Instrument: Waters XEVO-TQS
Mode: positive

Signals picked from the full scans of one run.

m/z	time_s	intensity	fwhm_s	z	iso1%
252.212	413	2.7e7	12	-	-
358.310	413	2.3e7	20	-	-
253.940	413	2.0e7	8	-	-
253.684	413	1.9e7	14	-	-
849.866	419	9.6e7	8	-	-
850.187	419	9.4e7	8	-	-
849.930	419	8.6e7	8	-	-
847.882	419	8.3e7	8	-	-
806.270	421	9.1e7	10	-	-
145.849	425	3.0e7	8	-	-
146.041	427	2.9e7	8	-	-
145.465	429	4.2e7	20	-	-
424.065	433	7.5e7	69	-	-
424.193	433	5.1e7	65	-	-
254.132	435	9.9e7	16	-	-
634.955	435	9.3e7	8	-	-
635.019	435	8.7e7	8	-	-
570.742	435	8.2e7	8	-	-
423.873	435	7.4e7	35	-	-
423.937	435	7.2e7	71	-	-
423.681	435	6.9e7	69	-	-
254.325	435	6.9e7	14	-	-
423.617	435	6.6e7	67	-	-
424.001	435	6.6e7	71	-	-
422.080	435	6.5e7	63	-	-
252.404	435	5.1e7	14	-	-
363.432	435	5.0e7	20	-	-
658.451	435	4.8e7	12	-	-
658.195	435	4.8e7	12	-	-
658.515	435	4.7e7	12	-	-
658.579	435	4.5e7	12	-	-
658.323	435	4.5e7	10	-	-
253.428	435	4.3e7	16	-	-
658.259	435	4.3e7	12	-	-
658.387	435	4.3e7	12	-	-
658.131	435	4.1e7	12	-	-
702.304	435	4.1e7	10	-	-
424.257	435	4.1e7	22	-	-
658.067	435	3.8e7	12	-	-
658.707	435	3.7e7	12	-	-
363.496	435	3.5e7	10	-	-
570.550	437	1.1e8	12	-	-
570.614	437	9.6e7	10	-	-
570.678	437	8.6e7	10	-	-
614.405	437	7.1e7	12	-	-
614.213	437	6.8e7	10	-	-
614.469	437	6.7e7	12	-	-
614.277	437	6.6e7	10	-	-
614.533	437	6.5e7	12	-	-
614.597	437	6.4e7	10	-	-
614.149	437	6.3e7	10	-	-
614.341	437	6.0e7	10	-	-
614.085	437	5.0e7	8	-	-
658.643	437	4.9e7	12	-	-
422.208	437	4.4e7	20	-	-
423.361	437	3.8e7	12	-	-
658.771	437	3.6e7	8	-	-
658.003	437	3.5e7	12	-	-
700.127	437	3.1e7	16	-	-
657.298	437	3.0e7	18	-	-
700.319	437	3.0e7	16	-	-
700.448	437	2.9e7	16	-	-
526.375	439	7.5e7	10	-	-
526.439	439	7.5e7	10	-	-
421.696	439	7.1e7	65	-	-
423.809	439	7.1e7	71	-	-
526.311	439	7.1e7	8	-	-
421.824	439	7.1e7	29	-	-
421.952	439	7.0e7	27	-	-
421.568	439	7.0e7	31	-	-
526.119	439	7.0e7	10	-	-
422.016	439	7.0e7	65	-	-
526.503	439	6.7e7	10	-	-
421.888	439	6.7e7	27	-	-
421.632	439	6.7e7	27	-	-
526.183	439	6.5e7	10	-	-
421.760	439	6.5e7	29	-	-
526.055	439	6.2e7	8	-	-
424.129	439	5.9e7	67	-	-
423.553	439	5.6e7	67	-	-
423.425	439	5.5e7	27	-	-
422.144	439	5.5e7	63	-	-
525.991	439	5.4e7	8	-	-
423.489	439	5.3e7	69	-	-
699.999	439	3.5e7	16	-	-
700.255	439	2.9e7	16	-	-
526.247	441	7.5e7	10	-	-
482.263	441	7.0e7	8	-	-
482.455	441	6.8e7	8	-	-
423.745	441	6.6e7	71	-	-
482.327	441	6.6e7	10	-	-
421.504	441	6.3e7	27	-	-
526.567	441	6.2e7	10	-	-
526.631	441	6.0e7	8	-	-
421.440	441	5.4e7	65	-	-
421.376	441	5.1e7	16	-	-
422.272	441	3.7e7	10	-	-
760.817	444	4.4e7	10	-	-
761.393	444	3.6e7	10	-	-
761.073	444	3.5e7	10	-	-
